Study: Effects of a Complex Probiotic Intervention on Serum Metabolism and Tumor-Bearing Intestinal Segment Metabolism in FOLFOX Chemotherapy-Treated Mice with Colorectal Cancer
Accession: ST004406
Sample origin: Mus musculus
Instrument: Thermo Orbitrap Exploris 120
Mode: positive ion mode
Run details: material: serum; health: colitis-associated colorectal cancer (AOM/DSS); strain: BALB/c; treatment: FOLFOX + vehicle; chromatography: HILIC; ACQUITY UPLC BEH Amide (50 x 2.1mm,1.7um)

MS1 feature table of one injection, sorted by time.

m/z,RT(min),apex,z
603.293,2.46,1.1e6,1
638.331,2.46,8.0e5,-
386.200,2.46,5.8e5,1
185.092,2.46,1.1e5,-
408.182,2.46,1.1e5,-
110.071,2.47,4.6e5,-
204.123,2.47,4.6e5,-
90.091,2.47,3.5e5,-
341.305,2.47,2.1e5,-
226.105,2.47,1.9e5,-
187.048,2.47,1.5e5,-
170.129,2.47,1.4e5,-
118.123,2.47,1.1e5,-
111.060,2.47,7.2e4,-
73.076,2.47,6.5e4,-
203.093,2.47,5.6e4,-
184.108,2.47,4.3e4,-
83.060,2.48,7.3e5,-
104.992,2.48,1.0e5,-
372.238,2.48,9.1e4,-
152.079,2.48,7.8e4,-
146.980,2.48,6.6e4,-
493.281,2.50,1.8e5,1
144.982,2.50,1.6e5,-
120.102,2.50,1.0e5,-
311.208,2.50,5.3e4,-
300.181,2.52,2.5e5,-
98.071,2.52,1.7e5,-
225.207,2.52,7.1e4,-
141.139,2.52,6.9e4,-
384.184,2.52,5.9e4,-
182.093,2.52,4.7e4,-
108.056,2.53,2.2e6,-
227.086,2.53,1.7e6,1
243.060,2.53,1.3e6,-
627.293,2.53,7.0e5,-
191.085,2.53,4.7e5,-
645.302,2.53,4.1e5,-
165.066,2.53,2.9e5,-
163.050,2.53,2.4e5,-
216.123,2.53,1.6e5,-
303.112,2.53,1.3e5,-
238.105,2.53,1.1e5,-
362.200,2.53,1.1e5,-
142.086,2.53,9.3e4,-
148.039,2.53,9.1e4,-
106.086,2.53,8.0e4,-
125.107,2.53,7.8e4,-
198.124,2.53,7.7e4,-
103.087,2.53,7.4e4,-
155.129,2.53,7.2e4,-
124.051,2.53,5.9e4,-
580.357,2.53,5.8e4,-
254.079,2.53,5.5e4,-
252.207,2.53,5.4e4,-
193.097,2.53,5.1e4,-
207.077,2.53,4.9e4,-
141.077,2.53,4.5e4,-
110.060,2.53,4.4e4,-
147.077,2.53,4.3e4,-
643.286,2.54,2.4e6,1
583.325,2.54,2.3e6,-
563.336,2.54,2.0e6,-
601.335,2.54,1.6e6,-
659.258,2.54,1.4e6,-
361.274,2.54,1.2e6,-
220.108,2.54,1.0e6,1
70.065,2.54,6.0e5,1
244.154,2.54,5.3e5,-
360.184,2.54,5.2e5,1
122.081,2.54,4.8e5,-
129.066,2.54,4.1e5,-
665.268,2.54,4.0e5,-
127.098,2.54,3.9e5,-
203.082,2.54,2.9e5,-
256.097,2.54,2.6e5,1
136.062,2.54,2.3e5,-
237.098,2.54,2.0e5,-
218.092,2.54,1.9e5,-
129.102,2.54,1.9e5,-
341.305,2.54,1.9e5,-
205.061,2.54,1.5e5,-
315.109,2.54,1.3e5,-
490.265,2.54,1.2e5,-
382.166,2.54,1.1e5,-
127.050,2.54,1.1e5,-
246.134,2.54,7.3e4,-
105.066,2.54,7.2e4,-
189.160,2.54,7.1e4,-
168.077,2.54,7.0e4,-
413.018,2.54,6.4e4,-
181.109,2.54,6.4e4,-
171.113,2.54,6.3e4,-
170.093,2.54,6.0e4,-
282.146,2.54,5.5e4,-
281.090,2.54,5.5e4,-
249.160,2.54,5.3e4,-
234.087,2.54,5.2e4,-
211.108,2.54,5.1e4,-
429.211,2.54,5.0e4,-
506.278,2.54,4.9e4,-
136.022,2.54,4.3e4,-
74.071,2.56,5.3e5,-
231.091,2.56,2.4e5,-
89.071,2.56,2.2e5,-
139.062,2.56,9.4e4,-
117.102,2.56,5.5e4,-
112.053,2.56,5.3e4,-
159.113,2.56,5.0e4,-
216.134,2.56,4.4e4,-
140.002,2.57,1.6e6,-
158.118,2.57,1.0e6,-
192.102,2.57,6.7e5,-
89.035,2.57,4.5e5,-
107.049,2.57,2.6e5,-
114.055,2.57,1.9e5,-
172.097,2.57,1.4e5,-
562.324,2.57,8.8e4,-
200.128,2.57,5.1e4,-
579.293,2.58,1.8e6,1
345.087,2.58,1.3e6,1
597.304,2.58,1.1e6,1
175.119,2.58,1.1e6,-
103.054,2.58,5.4e5,-
260.053,2.58,4.3e5,-
619.286,2.58,4.2e5,-
149.060,2.58,2.9e5,-
131.049,2.58,2.4e5,-
614.330,2.58,2.3e5,-
302.064,2.58,2.1e5,-
375.099,2.58,2.1e5,-
245.060,2.58,2.0e5,-
233.063,2.58,1.9e5,-
147.113,2.58,1.8e5,-
191.081,2.58,1.6e5,-
318.058,2.58,1.6e5,-
359.125,2.58,1.5e5,-
156.077,2.58,1.5e5,-
379.064,2.58,1.4e5,-
286.036,2.58,1.3e5,-
167.083,2.58,1.2e5,-
289.011,2.58,1.2e5,-
286.090,2.58,1.1e5,-
226.024,2.58,1.1e5,-
363.090,2.58,1.1e5,-
118.065,2.58,9.1e4,-
302.085,2.58,8.1e4,-
91.054,2.58,7.6e4,-
85.028,2.58,7.6e4,-
402.098,2.58,7.5e4,-
446.135,2.58,7.2e4,-
267.096,2.58,6.7e4,-
190.086,2.58,5.2e4,-
369.112,2.59,5.4e5,-
555.293,2.59,4.8e5,-
264.054,2.59,4.0e5,1
210.050,2.59,3.8e5,-
391.094,2.59,2.2e5,-
248.077,2.59,1.7e5,-
282.027,2.59,1.4e5,-
267.029,2.59,5.7e4,-
392.246,2.59,4.3e4,-
147.117,2.60,1.1e5,-
546.283,2.60,5.5e4,-
759.224,2.60,4.5e4,-
243.183,2.62,3.1e6,-
270.202,2.62,2.4e6,1
245.180,2.62,8.7e5,-
207.207,2.62,5.4e5,-
335.128,2.62,4.3e5,1
148.114,2.62,4.3e5,-
170.060,2.62,1.4e5,-
174.160,2.62,1.1e5,-
226.091,2.62,8.6e4,-
538.100,2.62,8.4e4,-
515.191,2.62,6.9e4,-
113.163,2.62,6.8e4,-
624.236,2.62,5.9e4,-
644.494,2.62,5.0e4,-
450.245,2.62,4.3e4,-
205.097,2.63,2.4e6,1
198.974,2.63,6.3e5,-
140.067,2.63,3.6e5,-
342.170,2.63,2.7e5,-
235.202,2.63,2.5e5,-
214.948,2.63,1.9e5,-
358.036,2.63,1.8e5,-
345.188,2.63,1.7e5,-
146.060,2.63,1.7e5,-
100.076,2.63,1.5e5,-
319.153,2.63,1.0e5,-
248.080,2.63,8.3e4,-
348.206,2.63,6.4e4,-
179.064,2.63,4.6e4,-
155.010,2.64,7.4e5,-
248.043,2.64,1.5e5,-
233.089,2.64,1.0e5,-
232.103,2.64,8.8e4,-
230.922,2.64,7.5e4,-
527.435,2.64,6.4e4,-
504.114,2.64,6.0e4,-
136.118,2.64,5.4e4,-
202.107,2.65,3.8e5,-
104.115,2.65,3.8e5,-
222.183,2.65,3.8e5,-
104.135,2.65,2.5e5,-
104.078,2.65,2.1e5,-
418.085,2.65,9.3e4,-
1056.299,2.65,7.1e4,-
148.133,2.65,6.6e4,-
274.115,2.65,4.7e4,-
273.121,2.66,2.9e6,1
244.221,2.66,1.3e6,1
230.242,2.66,1.2e6,1
216.054,2.66,9.4e5,-
247.201,2.66,5.5e5,1
242.100,2.66,5.1e5,1
104.100,2.66,4.5e5,-
261.181,2.66,4.2e5,-
209.092,2.66,3.9e5,-
200.077,2.66,2.5e5,-
128.146,2.66,2.5e5,-
184.097,2.66,2.3e5,-
331.203,2.66,1.6e5,-
236.163,2.66,1.4e5,-
282.178,2.66,1.4e5,-
459.250,2.66,1.1e5,-
176.092,2.66,9.5e4,-
299.091,2.66,8.4e4,-
134.114,2.66,5.5e4,-
144.102,2.67,1.1e6,1
266.203,2.67,8.7e5,-
338.149,2.67,2.7e5,1
149.124,2.67,1.5e5,-
192.065,2.67,1.2e5,-
319.198,2.67,1.1e5,-
141.005,2.67,1.1e5,-
202.155,2.67,1.0e5,-
165.099,2.67,9.5e4,-
191.150,2.67,9.2e4,-
500.277,2.67,7.4e4,-
86.092,2.67,6.2e4,-
169.170,2.67,6.0e4,-
247.176,2.68,2.1e5,-
307.122,2.68,9.2e4,-
483.250,2.68,9.1e4,-
337.187,2.68,6.5e4,-
476.277,2.68,5.9e4,-
292.198,2.69,2.0e5,-
244.177,2.69,1.0e5,-
452.277,2.69,9.0e4,-
206.150,2.69,6.5e4,-
456.332,2.71,2.4e6,1
202.119,2.71,1.1e6,1
176.139,2.71,6.7e5,1
182.075,2.71,2.6e5,-
435.251,2.71,1.4e5,-
417.240,2.71,1.4e5,-
393.240,2.71,8.7e4,-
118.069,2.71,6.6e4,-
146.980,2.71,5.9e4,-
227.162,2.71,5.6e4,-
178.086,2.72,7.6e5,-
230.070,2.72,4.6e5,1
199.101,2.72,3.7e5,-
279.134,2.72,1.8e5,-
301.143,2.72,1.5e5,-
158.129,2.72,1.3e5,-
288.180,2.72,1.3e5,-
271.096,2.72,1.2e5,-
252.102,2.72,1.1e5,-
176.066,2.72,1.1e5,-
252.052,2.72,9.9e4,-
116.107,2.72,9.6e4,-
170.129,2.72,9.0e4,-
255.119,2.72,8.4e4,-
236.074,2.72,7.9e4,-
229.086,2.72,7.4e4,-
205.061,2.72,6.3e4,-
152.079,2.72,5.3e4,-
566.345,2.72,4.9e4,-
293.078,2.72,4.6e4,-
457.232,2.72,4.4e4,-
233.063,2.73,1.1e6,1
72.081,2.73,4.1e5,-
244.079,2.73,4.0e5,-
260.074,2.73,4.0e5,-
260.053,2.73,3.2e5,-
249.037,2.73,2.9e5,1
223.084,2.73,2.1e5,-
276.048,2.73,2.1e5,-
214.092,2.73,1.9e5,-
373.208,2.73,1.1e5,-
223.108,2.73,1.0e5,-
85.076,2.73,9.9e4,-
80.049,2.73,7.9e4,-
87.094,2.73,7.5e4,-
337.143,2.73,7.1e4,-
258.074,2.73,6.1e4,-
159.113,2.73,5.7e4,-
288.253,2.73,5.6e4,-
204.086,2.73,5.3e4,-
100.040,2.73,4.4e4,-
130.086,2.74,1.1e6,1
394.115,2.74,5.6e5,1
186.112,2.74,3.6e5,-
152.071,2.74,3.5e5,-
191.082,2.74,2.6e5,-
237.098,2.74,2.4e5,-
172.097,2.74,2.2e5,-
277.089,2.74,2.0e5,-
113.071,2.74,1.7e5,-
353.088,2.74,1.7e5,-
468.205,2.74,1.2e5,-
221.111,2.74,1.2e5,-
378.137,2.74,8.5e4,-
428.099,2.74,8.4e4,-
433.032,2.74,7.9e4,-
183.077,2.74,6.3e4,-
148.039,2.74,4.5e4,-
82.053,2.74,4.4e4,-
108.056,2.75,7.2e5,-
411.050,2.75,7.1e5,1
427.024,2.75,6.0e5,-
98.975,2.75,4.4e5,-
117.048,2.75,3.8e5,-
142.035,2.75,3.4e5,-
150.113,2.75,2.7e5,-
610.054,2.75,2.3e5,-
243.984,2.75,2.2e5,-
274.165,2.75,1.3e5,-
449.005,2.75,1.3e5,-
259.958,2.75,1.2e5,-
228.010,2.75,1.2e5,-
442.998,2.75,1.2e5,-
287.092,2.75,1.1e5,-
293.063,2.75,8.7e4,-
464.979,2.75,5.9e4,-
149.071,2.75,5.6e4,-
195.123,2.75,5.2e4,-
124.087,2.75,4.5e4,-
231.134,2.76,4.0e5,-
177.135,2.76,3.7e5,-
86.060,2.76,2.9e5,-
307.026,2.76,2.3e5,-
323.000,2.76,2.2e5,-
146.081,2.76,2.1e5,-
180.978,2.76,1.6e5,-
166.051,2.76,1.0e5,-
511.051,2.76,9.8e4,-
143.081,2.76,8.4e4,-
280.162,2.76,7.4e4,-
306.030,2.76,7.0e4,-
141.139,2.76,6.9e4,-
332.134,2.76,5.4e4,-
252.207,2.76,4.7e4,-
113.046,2.76,4.6e4,-
172.153,2.76,4.4e4,-
230.139,2.78,2.7e6,-
220.108,2.78,1.0e6,-
173.071,2.78,1.0e6,1
74.096,2.78,8.6e5,-
190.097,2.78,6.9e5,1
253.116,2.78,6.0e5,-
280.069,2.78,4.1e5,1
125.071,2.78,2.9e5,-
269.090,2.78,2.6e5,-
533.152,2.78,2.3e5,-
517.174,2.78,1.9e5,-
393.118,2.78,1.4e5,-
150.078,2.78,1.3e5,-
161.071,2.78,1.3e5,-
81.045,2.78,1.2e5,-
191.106,2.78,1.1e5,-
547.174,2.78,8.4e4,-
98.035,2.78,8.1e4,-
607.078,2.78,7.1e4,-
292.156,2.78,6.8e4,-
537.123,2.78,6.6e4,-
290.269,2.78,6.2e4,-
145.076,2.78,6.0e4,-
202.180,2.78,5.8e4,-
174.079,2.78,4.8e4,-
102.128,2.78,4.4e4,-
278.223,2.78,4.3e4,-
196.023,2.79,2.5e6,1
180.049,2.79,2.4e6,1
205.068,2.79,2.1e6,1
430.316,2.79,1.8e6,-
158.067,2.79,1.1e6,-
239.100,2.79,7.2e5,-
122.081,2.79,5.0e5,-
349.073,2.79,4.0e5,1
264.095,2.79,3.9e5,-
365.047,2.79,3.5e5,1
274.274,2.79,3.3e5,1
255.074,2.79,2.9e5,-
114.055,2.79,1.9e5,-
224.113,2.79,1.3e5,-
337.110,2.79,1.3e5,-
